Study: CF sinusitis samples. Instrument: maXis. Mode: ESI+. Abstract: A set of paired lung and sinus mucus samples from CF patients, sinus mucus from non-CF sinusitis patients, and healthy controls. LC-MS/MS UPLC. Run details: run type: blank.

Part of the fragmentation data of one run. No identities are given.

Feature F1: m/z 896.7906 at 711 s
MZ	135.0013	158.9585	226.9455	235.1782	270.9736	294.9405	352.8873	362.9232	371.1417	424.9351	446.8857	452.0363	456.8473	462.8819	486.9153	490.8756	498.9090	537.9232	555.0152	556.8573	556.8893	556.9485	557.8709	560.2835	666.8103	740.7291	825.5524	892.7693
Abundance	35	41	100	46	79	32	39	99	32	35	32	34	42	39	45	42	60	58	36	69	33	45	40	33	41	34	36	42

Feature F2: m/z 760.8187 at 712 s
MZ	120.9820	135.0029	158.9546	200.9478	216.9194	226.9505	227.9522	270.9766	271.9690	285.0102	315.0782	350.9654	352.8897	353.9161	362.9209	364.9870	403.0985	406.9435	417.9285	420.8771	420.9650	423.9470	432.9560	490.9286	538.8145	557.8413	571.8651	576.9688
Abundance	19	22	20	44	25	100	21	30	21	20	21	19	27	19	30	19	18	18	21	38	23	18	19	20	23	18	19	21

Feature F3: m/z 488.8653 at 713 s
MZ	149.0158	150.1192	158.9611	160.9632	173.1171	177.0831	200.9407	208.9462	209.0699	216.9205	218.9270	223.0927	226.9407	232.0539	245.0767	257.1258	265.0750	279.1875	285.1715	377.2010	432.2192	435.2614	453.7940	486.7692	487.2859	487.3235	487.3392	487.3523
Abundance	28	59	100	19	36	28	19	24	38	36	25	29	64	25	39	19	23	21	34	23	19	24	31	38	28	30	23	45

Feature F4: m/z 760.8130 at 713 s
MZ	129.9849	134.9987	158.9651	164.0787	226.9509	227.9504	230.0845	244.9739	270.9652	282.9946	286.9521	294.9279	301.2026	310.9376	336.9146	351.3383	352.8926	356.0317	362.9247	397.2304	409.2068	420.8864	481.8651	506.8774	542.9181	624.8467	650.8359	753.0918
Abundance	32	31	37	30	100	37	36	33	37	34	40	28	28	29	30	28	28	29	40	29	30	28	29	33	29	28	29	37

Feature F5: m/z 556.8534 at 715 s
MZ	106.9494	119.0416	135.0037	158.9584	174.9391	177.1334	194.0968	200.9522	216.9174	218.9118	226.9471	230.9245	231.9205	254.0999	255.2910	265.9586	270.9689	278.1410	283.0146	294.9258	298.9174	352.8881	385.1701	413.2831	553.4503	554.3560	554.5699	554.8324
Abundance	27	24	23	100	25	28	27	48	57	22	68	18	17	29	23	22	16	17	26	20	22	13	26	22	13	32	20	17

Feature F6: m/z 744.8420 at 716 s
MZ	149.0134	158.9649	200.9519	226.9464	242.9211	333.9445	334.9417	336.9286	401.9298	404.9102	405.9124	406.9107	414.2627	430.9058	469.9160	470.9406	472.8954	473.9167	474.9310	537.9138	540.8922	541.8955	566.9026	583.8634	608.8614	651.8416	696.7700	744.8426
Abundance	30	22	36	37	25	22	28	83	30	100	21	25	22	38	36	25	64	22	33	33	48	24	25	23	33	22	24	22

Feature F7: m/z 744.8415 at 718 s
MZ	135.0061	158.9619	183.0946	200.9478	216.9175	226.9452	227.9512	232.9096	244.0497	269.9739	270.9762	301.1236	336.9206	344.9366	362.9292	387.8659	404.9094	408.0000	430.9375	474.9320	498.8755	507.2852	530.8430	553.4222	582.8732	645.0608	705.6128	742.8159
Abundance	17	31	17	69	15	67	23	18	21	17	68	16	100	17	22	22	38	19	16	17	21	21	20	17	16	18	16	18

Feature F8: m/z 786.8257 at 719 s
MZ	123.1146	158.9589	162.0456	200.9513	216.9233	226.9488	239.9664	242.9241	245.9748	270.9623	294.9342	295.9897	298.9174	310.7236	312.0300	362.9305	378.9052	403.2383	446.9184	447.8946	496.8152	511.2464	514.8861	516.9455	534.8489	545.3989	582.8684	734.8207
Abundance	41	38	45	38	35	100	46	70	35	43	82	55	40	62	38	62	85	37	38	42	39	42	36	36	42	39	57	38

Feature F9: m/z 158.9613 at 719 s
MZ	106.0580	117.0578	118.0621	131.0626	143.0636	145.0753	146.0822
Abundance	39	34	78	31	35	50	100

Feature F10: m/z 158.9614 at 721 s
MZ	106.0621	107.0647	116.0575	134.0942	145.0728	146.0824	157.0833	157.1457
Abundance	35	23	40	53	100	66	41	9

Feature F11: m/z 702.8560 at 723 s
MZ	134.0090	135.0038	151.1271	158.9610	226.9472	227.9517	228.9539	239.9569	265.0977	270.9754	294.9376	312.9059	341.0445	362.9210	363.9323	368.8907	378.9036	383.8433	430.9100	432.8773	434.8888	436.8115	450.9031	490.8712	493.8697	502.8663	530.3754	668.7941
Abundance	2	3	2	10	100	5	3	3	4	2	19	3	4	14	3	2	3	4	9	2	3	2	4	3	3	3	3	2

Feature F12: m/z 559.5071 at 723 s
MZ	135.0015	158.9602	159.9598	200.9499	211.0804	216.9173	216.9409	218.9122	226.9482	226.9977	240.9135	249.1028	269.8922	270.9721	287.1814	298.9067	302.2090	327.1531	355.1460	377.0580	398.8583	413.2628	424.0166	434.8629	489.9633	557.4042	557.4526	559.5107
Abundance	4	4	5	6	6	22	5	3	15	4	4	6	4	11	4	4	4	3	4	5	4	4	4	6	5	7	4	100

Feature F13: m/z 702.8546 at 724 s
MZ	135.0009	158.9615	161.0111	197.9867	226.8545	226.9476	227.9530	249.1971	268.9383	294.9328	295.9349	311.0183	329.2226	362.9208	378.9055	395.9027	397.1550	430.9054	431.9209	432.0082	462.2612	478.9164	492.8486	502.8663	574.1518	617.2981	638.4211	659.2963
Abundance	6	9	5	4	4	100	5	4	5	14	5	4	4	19	5	4	4	14	4	4	4	4	4	4	4	4	5	4

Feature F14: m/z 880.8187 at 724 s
MZ	135.0022	150.1282	158.9592	200.9483	226.9496	227.9552	228.9478	270.9688	336.9225	362.9165	401.9343	404.9053	430.9055	456.1330	465.1883	472.9000	474.9342	540.8837	542.9012	608.8715	610.9016	634.8960	644.9294	711.4558	723.5085	774.1432	830.7641	859.7801
Abundance	26	22	36	24	100	29	26	43	47	24	54	44	52	22	21	53	56	35	44	33	25	23	21	33	22	21	21	22

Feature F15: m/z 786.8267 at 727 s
MZ	122.0965	123.0925	146.9796	155.0025	158.9620	213.9555	226.9470	242.9249	243.9358	310.9215	311.0008	311.9140	312.0370	312.9669	362.9443	375.9353	378.9079	391.0196	405.9203	435.1576	436.8822	446.8857	447.9013	448.0219	448.9359	466.2231	472.9726	754.4687
Abundance	38	39	44	40	36	41	100	34	81	93	42	45	33	95	42	50	65	40	36	35	40	70	64	34	34	39	46	34

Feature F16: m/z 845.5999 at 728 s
MZ	134.9992	150.1330	158.9628	215.0368	216.9145	226.9483	238.7530	243.9484	265.9557	270.9780	319.2178	336.9288	378.9052	388.0148	404.9026	404.9386	430.8990	540.8876	542.3450	576.9879	684.8127	715.8366	729.4788	842.6122	842.6624	843.5101	843.6472	845.6013
Abundance	15	10	15	14	13	49	11	16	16	12	14	15	12	12	17	13	16	11	14	11	11	11	12	14	13	14	13	100

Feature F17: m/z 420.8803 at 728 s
MZ	90.9732	129.9826	149.0231	151.1271	158.9604	159.9598	176.0702	203.0366	216.9202	218.9141	221.0700	226.9492	245.9374	251.1203	278.9149	282.9577	285.1211	321.1408	332.2664	350.2909	350.3355	353.1985	353.2583	354.2802	387.2743	396.7268	419.2775	419.3152
Abundance	38	35	30	30	100	41	30	25	47	58	30	55	35	43	22	22	30	28	28	49	26	26	28	24	26	24	24	23

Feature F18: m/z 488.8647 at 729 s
MZ	129.9874	150.9754	158.9608	162.9386	172.1157	175.0550	200.9494	202.9827	216.9185	218.0797	226.9500	230.9245	231.0848	249.1468	253.1396	265.9603	268.9383	299.0757	336.9260	352.8881	353.2471	360.0421	421.3244	434.8588	434.8920	448.2194	486.3841	487.3504
Abundance	21	23	27	24	28	28	32	26	100	23	51	19	22	22	28	24	22	24	25	29	22	28	24	30	21	21	27	22

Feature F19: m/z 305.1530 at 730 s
MZ	91.0533	177.0010	212.2334	303.1438	305.1501
Abundance	23	15	40	21	100

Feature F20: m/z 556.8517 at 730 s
MZ	134.9968	158.9640	159.9658	200.9492	208.9433	216.9937	226.0691	226.9456	230.9280	238.9652	277.0700	282.0446	284.0401	298.2881	312.8672	313.1700	324.0002	336.9224	350.8796	366.8909	405.9164	434.8795	489.2147	511.1294	526.3042	554.2700	554.3682	554.8839
Abundance	19	70	39	60	26	24	25	100	26	26	30	37	25	37	29	26	20	22	27	21	19	19	20	23	31	24	30	39

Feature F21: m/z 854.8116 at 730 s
MZ	158.9610	184.0714	216.9292	226.9499	265.9527	270.9689	294.9337	312.9200	322.0580	336.9241	354.0105	369.1163	378.9122	378.9500	380.9525	430.9052	446.8886	447.8999	448.9290	486.8231	498.8816	511.9098	516.9073	516.9455	650.8677	710.8083	720.8238	731.8566
Abundance	20	24	23	100	20	22	50	20	21	24	19	21	31	26	20	25	31	27	40	20	24	22	19	26	24	19	20	20

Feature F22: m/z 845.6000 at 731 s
MZ	118.1184	129.9849	226.9489	235.0893	279.0843	294.9326	309.9838	353.1947	378.9384	404.9244	415.9860	430.8949	436.9529	439.1522	441.2065	447.9119	488.3568	489.9061	504.9615	520.0814	572.9555	579.8834	593.8310	650.8564	777.6579	785.5586	843.5210	845.6030
Abundance	14	12	34	11	14	10	10	11	15	13	14	13	10	16	12	11	10	13	10	10	10	12	11	14	12	11	11	100

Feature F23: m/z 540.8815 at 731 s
MZ	90.9773	132.9880	134.0182	135.0011	158.9571	174.9496	180.2192	200.9489	211.0891	226.9485	231.0182	233.1496	243.9440	265.9572	270.9748	271.9854	298.9140	308.8986	310.9201	332.8761	339.1690	353.0937	378.9190	405.3071	405.9083	413.2709	498.2979	506.2548
Abundance	11	12	13	60	15	12	12	100	13	24	13	12	12	25	12	11	14	10	11	16	12	13	18	14	10	14	12	12

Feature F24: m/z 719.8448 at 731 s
MZ	158.9582	225.1156	226.9451	267.1528	270.9799	280.2593	309.9663	338.9675	352.8843	362.9198	375.9304	378.9015	379.9464	398.8742	404.9219	415.2435	420.9242	430.9045	446.8861	447.8957	469.2319	472.8965	535.0239	538.8283	567.9883	577.4612	716.4171	716.7672
Abundance	43	39	100	34	41	42	37	38	32	38	34	84	34	38	34	32	40	39	36	68	37	34	33	35	37	32	34	32

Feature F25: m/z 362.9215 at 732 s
MZ	90.9721	134.1035	158.9604	159.9687	212.0501	226.9479	230.0591	231.0576	232.0509	232.9795	240.0524	242.0516	263.0053	301.1616	305.1429	320.2000	347.1283	361.1381	361.2175
Abundance	27	26	100	53	14	76	30	19	18	14	26	26	13	29	22	22	18	26	23

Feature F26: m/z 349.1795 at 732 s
MZ	165.9321	194.0497	232.0569	281.0828	319.2072	335.1566
Abundance	54	78	62	57	79	100

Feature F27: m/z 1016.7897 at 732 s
MZ	134.9956	150.1256	226.9458	253.1143	265.9571	266.9641	364.9414	404.9152	405.9164	409.1304	423.2998	430.9076	457.1026	469.8917	472.8910	474.9268	475.9319	540.8875	566.8840	578.1214	608.8697	609.8642	673.8818	676.8549	680.9020	744.8319	881.7551	943.9741
Abundance	31	35	100	23	45	30	36	28	26	24	29	45	25	24	39	24	30	25	43	25	65	36	25	28	26	53	30	29

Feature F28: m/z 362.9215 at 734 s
MZ	90.9716	148.1134	150.1256	158.0101	158.9617	160.9657	162.8269	188.1104	226.9512	227.9612	230.0603	235.0710	240.0555	242.0485	245.1203	254.2395	295.0830	359.9364
Abundance	14	10	13	11	100	8	4	16	32	14	26	6	26	9	7	10	9	6

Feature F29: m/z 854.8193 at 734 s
MZ	135.9999	158.9569	226.9474	242.9162	270.9623	294.9497	313.1066	334.6978	336.9187	337.9350	362.9196	378.9128	396.9171	404.9197	430.9021	446.9053	448.9451	472.8817	512.8631	514.8954	514.9745	602.8124	603.8340	692.8041	709.8271	719.4673	852.5128	852.7801
Abundance	25	28	100	23	23	20	19	19	23	21	33	40	21	26	30	56	26	47	28	54	20	23	19	22	22	24	23	19

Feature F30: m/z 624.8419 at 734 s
MZ	135.0002	143.0422	158.9605	191.0286	200.9463	203.9905	216.9167	217.9534	226.9498	232.8944	240.9691	250.8838	265.9571	270.9772	284.9262	285.0673	287.1848	296.9903	299.9127	312.0827	336.9143	351.0399	351.9653	354.8798	366.9019	373.1304	534.2830	622.0211
Abundance	29	22	37	23	68	20	61	26	100	28	20	28	20	36	27	20	24	22	27	20	28	30	23	27	20	20	22	24

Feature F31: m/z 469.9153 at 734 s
MZ	129.9838	135.0015	137.0580	150.1232	158.9621	161.0212	165.0898	197.0776	197.9693	198.2164	200.9498	207.1234	211.1209	226.9422	243.9409	254.9604	255.1129	265.9700	268.1230	268.9579	279.1243	297.3333	329.1720	333.0032	364.8425	381.2314	420.8589	441.3737
Abundance	100	37	62	34	53	38	34	37	35	42	70	40	43	54	47	48	44	19	29	50	38	37	31	40	32	59	31	25

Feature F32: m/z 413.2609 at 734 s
MZ	131.0011	140.9576	142.9565	150.1246	158.9571	204.1042	218.9152	251.1077	267.0516	343.1279	343.2201	354.1978	367.2642	371.1494	373.2265
Abundance	15	13	17	100	21	15	6	20	21	20	17	6	18	9	16

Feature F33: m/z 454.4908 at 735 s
MZ	120.0011	134.9945	136.0046	158.9621	162.9361	170.1864	218.9270	226.2497	227.2586	230.2385	230.9335	239.9044	243.0496	245.2543	247.9295	254.2839	259.1082	269.1146	270.9754	282.3087	302.1398	311.2886	321.1907	338.9308	406.1891	436.4799	452.3241	454.4895
Abundance	16	20	15	14	20	19	15	22	15	16	16	18	18	15	15	17	20	18	22	17	19	20	19	17	16	17	23	100

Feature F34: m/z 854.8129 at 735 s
MZ	135.0986	150.1256	189.1354	226.9461	227.9462	235.0863	242.9131	242.9472	270.9623	310.9317	333.0686	336.9187	362.9173	379.9126	404.8985	430.9073	446.8587	446.8917	447.9058	448.9233	511.9396	514.0446	514.8845	579.9188	743.1196	786.8699	815.7976	852.6813
Abundance	29	49	37	56	50	33	33	30	33	37	41	32	41	30	33	34	27	27	72	36	34	27	100	28	27	28	31	41

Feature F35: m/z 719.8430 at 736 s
MZ	200.9458	226.9494	226.9850	242.9175	243.9348	265.9532	270.9736	294.9360	309.9803	310.9243	313.9206	329.1503	336.9137	345.9798	362.8420	362.9205	378.9102	379.9117	381.2897	420.8793	430.9086	447.8919	450.9622	574.8292	637.2751	648.5380	671.6226	717.7814
Abundance	27	100	22	41	19	23	23	31	20	34	19	20	23	18	23	40	25	19	18	21	26	26	25	21	19	23	21	19

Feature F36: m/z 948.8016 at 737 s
MZ	158.9594	226.9491	227.9402	265.9605	270.9788	301.1581	338.9382	352.8881	362.9164	469.9324	472.9050	474.9336	537.9128	540.8824	542.9138	573.2938	605.9352	606.1053	608.8746	677.8363	748.8161	800.4265	809.4493	809.8457	840.8039	881.6370	884.7598	910.7938
Abundance	32	100	36	28	32	28	28	31	33	34	30	55	37	63	37	29	32	27	68	26	30	29	32	27	26	38	34	33

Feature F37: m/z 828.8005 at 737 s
MZ	158.9607	185.1659	200.9498	216.9116	219.0683	226.9494	265.9523	270.9788	286.9475	307.1801	354.8884	362.9257	404.9106	420.8835	420.9201	421.9905	422.8731	430.8978	430.9314	472.9007	554.0544	667.0402	685.2764	693.5639	801.8347	814.8372	826.7479	826.9711
Abundance	26	25	82	24	22	100	29	33	24	30	48	38	27	53	38	34	46	26	27	27	25	22	22	23	23	26	25	25

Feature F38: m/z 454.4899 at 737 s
MZ	158.9591	176.1362	185.1090	189.0259	198.2122	202.2179	218.9211	226.2539	228.2648	230.2445	230.9245	253.1016	253.9096	254.2861	255.2751	258.2759	322.0937	335.2222	338.3669	351.1369	385.1779	413.2749	436.4749	437.4930	454.4930
Abundance	21	23	21	25	31	26	24	59	27	25	40	22	19	16	18	17	15	19	21	19	9	15	32	19	100

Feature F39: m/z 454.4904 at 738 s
MZ	97.1002	123.0396	129.9894	182.8900	198.2197	200.9464	226.2458	226.9495	227.2496	231.2361	239.0021	240.2642	247.1592	254.2820	258.2902	266.1583	281.1228	282.3153	290.1332	313.1559	343.1205	348.8211	393.1673	394.2097	397.2304	437.4856	438.4852	454.4911
Abundance	7	11	9	12	10	11	11	11	8	7	8	10	6	8	10	7	7	7	8	11	9	8	9	6	11	14	10	100

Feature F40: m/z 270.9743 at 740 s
MZ	134.9991	212.1371	257.0811
Abundance	100	15	29

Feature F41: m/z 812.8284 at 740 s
MZ	135.1022	150.1250	151.1280	158.9587	226.9463	227.9492	242.9255	270.9774	294.9315	310.9517	311.0183	338.9565	371.3564	401.9312	404.9121	406.9296	472.8908	474.9290	486.0067	521.2394	540.8796	542.9202	605.8978	608.8749	610.8962	676.8585	677.2768	716.7847
Abundance	7	100	13	12	24	11	8	12	6	7	6	7	6	12	11	6	16	10	8	8	17	20	11	12	8	10	7	7

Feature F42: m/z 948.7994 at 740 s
MZ	129.9826	134.9996	226.9460	252.9117	270.9656	336.9096	362.9343	380.9517	401.9219	404.8996	430.9002	431.9048	450.1765	469.9353	472.8970	474.9353	498.9084	500.9669	524.8168	540.8870	542.9213	566.8931	608.8752	609.8593	635.9043	725.1315	744.8478	880.7921
Abundance	32	28	100	28	38	25	37	27	44	41	35	26	27	27	25	34	33	30	33	50	42	41	55	25	26	26	26	26

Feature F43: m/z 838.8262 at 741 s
MZ	158.9580	173.0726	174.0768	200.9398	226.9473	294.9359	295.9383	336.9187	355.1948	362.9218	362.9823	363.9308	364.9262	413.2547	420.8997	430.9068	431.9161	432.9270	466.2276	472.8861	498.8895	500.8867	540.8906	558.8665	566.8942	631.3756	702.8665	719.8090
Abundance	7	7	10	7	100	17	6	6	7	64	6	6	6	7	7	71	13	7	8	9	19	8	6	7	13	6	12	6

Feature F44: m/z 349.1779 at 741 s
MZ	133.1005	158.9646	163.0682	188.9548	216.0390	283.0816	336.1605	349.1793
Abundance	23	19	18	17	10	13	21	100

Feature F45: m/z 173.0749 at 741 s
MZ	132.9559	134.0942	135.0986	148.9720	158.0926	158.9696	159.0876
Abundance	43	36	39	34	100	34	41

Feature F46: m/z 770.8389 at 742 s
MZ	158.9589	176.0596	200.9548	226.7908	226.9467	226.9947	227.9535	243.9378	265.9553	294.9388	306.1659	315.0041	352.8955	360.3368	362.9204	363.9176	364.9242	378.9113	417.9122	430.9062	433.0056	434.0001	499.1512	514.8978	558.7959	566.8828	579.8597	640.7715
Abundance	17	7	7	7	100	6	8	5	8	5	6	6	7	7	41	7	6	8	7	31	6	6	6	6	6	11	6	6

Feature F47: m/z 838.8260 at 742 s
MZ	150.1256	158.9610	174.0637	226.9484	226.9797	227.9488	294.9374	317.9319	362.9193	363.9346	382.2891	383.2820	399.1684	430.9080	430.9557	431.9141	476.8847	498.8961	498.9600	499.9106	539.9376	548.1584	566.8750	635.3423	641.1343	704.1862	761.0920	813.7639
Abundance	9	10	8	69	9	10	28	9	57	9	10	7	7	100	9	9	9	27	9	8	8	9	26	8	7	8	7	8

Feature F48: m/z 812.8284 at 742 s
MZ	136.1021	150.1243	151.1298	200.9487	211.0891	226.9497	233.1162	243.9243	265.9590	270.9716	336.9221	362.9264	396.8854	405.9196	430.3676	469.9317	472.8894	474.9334	476.8673	517.8418	540.8793	569.2648	571.0135	650.8765	725.0403	746.5795	786.8141	809.6927
Abundance	10	100	17	29	9	37	10	9	21	13	15	11	13	9	9	10	19	14	9	9	23	9	9	9	9	9	8	8

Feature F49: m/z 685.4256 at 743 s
MZ	150.1305	158.9671	200.9520	210.0725	218.9152	226.9559	227.9522	228.9478	242.0609	270.9656	286.9724	289.1645	294.9269	311.9245	326.9012	336.9297	342.1701	362.9330	366.9104	394.8738	401.9286	404.9044	414.8948	458.9681	461.1195	472.8990	480.1803	685.4204
Abundance	23	19	19	22	21	22	28	17	23	24	23	19	26	21	20	26	17	20	20	29	23	29	22	17	17	23	23	100

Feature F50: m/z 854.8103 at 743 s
MZ	135.0015	158.9621	189.1381	200.9431	226.9487	242.9224	294.9423	311.9280	313.1418	327.1351	340.0089	362.9183	375.9342	379.9126	404.8905	430.9127	443.9095	445.9564	446.8933	447.8918	472.9164	474.9266	498.9244	514.8703	581.4230	627.8102	711.1692	789.9042
Abundance	55	43	36	38	100	35	45	54	41	45	35	72	57	49	36	37	69	40	61	52	49	42	43	81	36	42	39	37

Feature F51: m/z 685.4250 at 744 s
MZ	120.9645	158.9611	200.9509	216.9192	218.9271	226.9487	230.9305	243.9315	278.0414	304.9796	312.3007	330.8748	336.9268	338.9565	366.8943	382.2852	413.0282	433.3163	441.4573	477.0933	493.2198	514.8752	582.8828	592.8469	671.5762	682.4556	682.6583	685.4259
Abundance	13	17	35	45	18	38	15	13	15	15	13	13	19	14	18	12	12	12	13	14	13	14	12	19	15	13	15	100
